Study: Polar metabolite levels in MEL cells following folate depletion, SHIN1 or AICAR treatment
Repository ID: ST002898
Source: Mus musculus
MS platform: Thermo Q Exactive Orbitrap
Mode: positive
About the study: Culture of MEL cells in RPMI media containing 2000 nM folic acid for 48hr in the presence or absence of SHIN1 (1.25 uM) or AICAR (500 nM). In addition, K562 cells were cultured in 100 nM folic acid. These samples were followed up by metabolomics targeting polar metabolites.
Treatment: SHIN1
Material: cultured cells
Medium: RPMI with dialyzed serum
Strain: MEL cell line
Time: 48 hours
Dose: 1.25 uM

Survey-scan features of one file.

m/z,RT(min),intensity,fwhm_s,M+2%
489.124,4.24,3.9e5,11,-
471.113,4.24,3.4e5,14,-
204.056,4.24,3.1e5,14,-
351.110,4.24,2.0e5,11,-
315.071,4.24,1.9e5,36,-
431.094,4.24,1.8e5,27,-
367.140,4.26,8.9e5,13,-
139.050,4.26,6.5e5,7,-
224.094,4.26,4.5e5,14,-
233.074,4.26,3.7e5,17,-
233.113,4.26,3.1e5,60,-
390.118,4.26,3.0e5,11,-
390.105,4.26,2.8e5,11,-
369.121,4.26,2.7e5,9,-
163.080,4.26,2.3e5,37,-
297.070,4.26,2.0e5,44,-
763.596,4.26,1.8e5,9,-
301.103,4.26,1.1e6,19,-
391.102,4.26,7.5e5,10,-
472.110,4.26,6.4e5,16,-
380.049,4.26,3.4e5,13,-
495.076,4.26,2.5e5,13,-
267.034,4.26,2.2e5,16,-
301.075,4.28,1.0e6,14,-
307.026,4.28,1.0e6,13,-
490.121,4.28,9.7e5,9,-
181.084,4.28,8.5e5,31,-
385.150,4.28,6.6e5,10,-
226.119,4.28,5.1e5,21,-
548.201,4.28,5.0e5,9,-
440.157,4.28,3.4e5,10,-
306.030,4.28,3.0e5,10,-
427.137,4.28,2.5e5,13,-
272.124,4.28,2.3e5,21,-
304.067,4.28,2.2e5,10,-
83.060,4.28,2.0e5,7,-
408.131,4.28,1.9e5,16,-
180.095,4.31,1.2e6,6,-
163.060,4.31,1.1e6,19,-
149.045,4.31,7.7e5,17,-
198.098,4.31,4.9e5,17,-
199.181,4.31,2.0e5,24,-
257.077,4.33,1.5e6,37,-
314.092,4.33,9.8e5,20,-
303.071,4.33,4.2e5,46,-
242.066,4.33,3.8e5,21,-
590.174,4.33,2.3e5,9,-
131.053,4.33,2.2e5,17,-
340.104,4.34,4.4e5,16,-
139.050,4.36,7.4e5,17,-
146.165,4.36,3.5e5,63,-
152.032,4.36,2.6e5,13,-
214.119,4.36,2.5e5,34,-
331.131,4.36,2.4e5,9,-
403.152,4.36,2.0e5,14,-
180.098,4.38,4.5e5,14,-
279.059,4.38,2.8e5,17,-
112.039,4.40,1.2e6,19,-
275.088,4.40,1.0e6,47,-
136.062,4.40,9.9e5,19,-
428.121,4.40,8.3e5,19,-
799.670,4.40,2.2e5,21,-
349.096,4.40,1.9e5,13,-
253.082,4.41,3.9e5,34,-
180.095,4.43,1.0e6,17,-
125.071,4.43,8.9e5,26,-
260.077,4.43,6.5e5,31,-
433.076,4.43,5.0e5,14,-
147.077,4.43,3.4e5,19,-
84.044,4.43,3.0e5,41,-
236.077,4.43,2.4e5,54,-
214.035,4.43,2.2e5,9,-
391.064,4.43,2.1e5,16,-
785.654,4.43,2.0e5,10,-
188.083,4.43,1.9e5,13,-
375.090,4.45,1.5e6,16,2
197.092,4.45,7.0e5,19,-
321.056,4.45,6.6e5,14,-
157.061,4.45,5.3e5,34,-
180.152,4.45,2.7e5,13,-
532.188,4.45,2.7e5,12,-
236.113,4.45,2.4e5,20,-
427.125,4.45,2.4e5,17,-
707.542,4.45,1.9e5,11,-
264.144,4.47,7.6e5,24,-
293.135,4.47,4.7e5,23,-
290.124,4.47,4.1e5,17,-
322.094,4.47,3.0e5,24,-
168.049,4.47,2.0e5,14,-
271.044,4.47,1.9e5,28,-
156.066,4.50,4.4e5,31,-
218.080,4.50,3.5e5,16,-
243.079,4.50,2.6e5,21,-
298.114,4.50,2.2e5,17,-
320.060,4.50,2.0e5,12,-
313.053,4.52,5.2e5,13,-
121.040,4.52,3.8e5,16,-
320.189,4.52,2.7e5,26,-
261.121,4.52,2.0e5,19,-
195.024,4.52,1.9e5,23,-
239.064,4.55,6.4e5,16,-
189.051,4.55,4.6e5,13,-
181.061,4.55,3.1e5,19,-
166.071,4.55,2.6e5,17,-
346.114,4.55,2.5e5,16,-
146.118,4.55,2.0e5,11,-
169.061,4.57,1.0e6,19,-
173.092,4.57,9.8e5,20,-
218.139,4.57,6.0e5,20,-
291.071,4.57,5.5e5,23,-
349.001,4.57,4.2e5,36,-
148.043,4.57,3.6e5,14,-
153.066,4.57,3.1e5,21,-
206.077,4.57,2.7e5,11,-
262.004,4.57,2.5e5,21,-
345.080,4.57,2.3e5,20,-
210.134,4.57,2.3e5,13,-
222.097,4.57,2.1e5,10,-
388.086,4.57,1.8e5,23,-
511.029,4.57,5.2e5,18,-
296.098,4.57,3.9e5,32,-
320.098,4.57,3.1e5,70,-
267.009,4.59,1.6e6,46,-
208.082,4.59,7.1e5,26,-
300.069,4.59,6.4e5,24,-
446.091,4.59,5.6e5,17,-
361.075,4.59,5.2e5,30,-
356.119,4.59,5.0e5,46,-
371.059,4.59,4.6e5,23,-
489.048,4.59,4.2e5,34,-
186.096,4.59,4.2e5,7,-
162.998,4.59,3.9e5,41,-
358.075,4.59,3.7e5,26,-
240.142,4.59,3.5e5,179,-
288.071,4.59,3.5e5,27,-
393.287,4.59,3.3e5,3,-
206.102,4.59,2.7e5,33,-
432.093,4.59,2.1e5,15,-
273.061,4.59,2.0e5,16,-
307.114,4.59,2.0e5,9,-
270.060,4.59,1.9e5,19,-
175.072,4.59,1.9e5,21,-
242.100,4.62,1.3e6,33,-
134.027,4.62,9.7e5,21,-
409.114,4.62,6.0e5,22,-
114.066,4.62,5.5e5,14,-
406.098,4.62,4.1e5,23,-
252.144,4.62,2.1e5,26,-
368.119,4.62,2.1e5,18,-
315.052,4.62,1.8e5,14,-
115.039,4.64,1.0e6,17,-
185.056,4.64,8.2e5,23,-
331.066,4.64,7.3e5,23,-
446.109,4.64,4.4e5,14,-
632.148,4.64,3.3e5,11,-
403.008,4.64,3.1e5,14,-
359.089,4.64,2.8e5,14,-
445.126,4.64,2.6e5,19,-
424.990,4.64,2.2e5,13,-
326.108,4.64,2.1e5,21,-
408.020,4.64,1.9e5,9,-
362.126,4.64,1.9e5,15,-
579.025,4.64,1.9e5,13,-
305.098,4.64,1.8e5,61,-
262.999,4.64,2.1e5,23,-
476.054,4.66,1.0e6,17,-
343.049,4.66,6.3e5,27,-
202.108,4.66,5.2e5,40,-
201.040,4.66,4.7e5,16,-
317.098,4.66,4.0e5,28,-
212.056,4.66,3.5e5,20,-
451.146,4.66,2.8e5,14,-
285.072,4.66,2.6e5,27,-
168.066,4.66,2.5e5,11,-
568.132,4.66,2.1e5,11,-
223.045,4.66,2.1e5,16,-
241.069,4.66,1.9e5,14,-
273.072,4.67,4.6e5,21,-
486.053,4.67,2.2e5,14,-
128.034,4.69,8.8e5,17,-
472.124,4.69,6.8e5,16,-
386.038,4.69,4.7e5,13,-
266.068,4.69,4.6e5,17,-
490.029,4.69,4.0e5,14,-
302.087,4.69,3.6e5,31,-
237.087,4.69,2.6e5,11,-
422.023,4.69,2.5e5,29,-
395.099,4.69,2.4e5,11,-
355.106,4.69,2.7e5,11,-
508.111,4.69,2.3e5,13,-
474.055,4.71,1.6e6,17,-
206.038,4.71,8.7e5,17,-
359.059,4.71,8.6e5,44,-
396.095,4.71,8.1e5,13,-
600.122,4.71,8.0e5,13,-
171.029,4.71,6.9e5,20,-
409.016,4.71,6.4e5,14,-
640.116,4.71,5.7e5,10,-
306.082,4.71,5.6e5,21,72
441.136,4.71,4.7e5,26,-
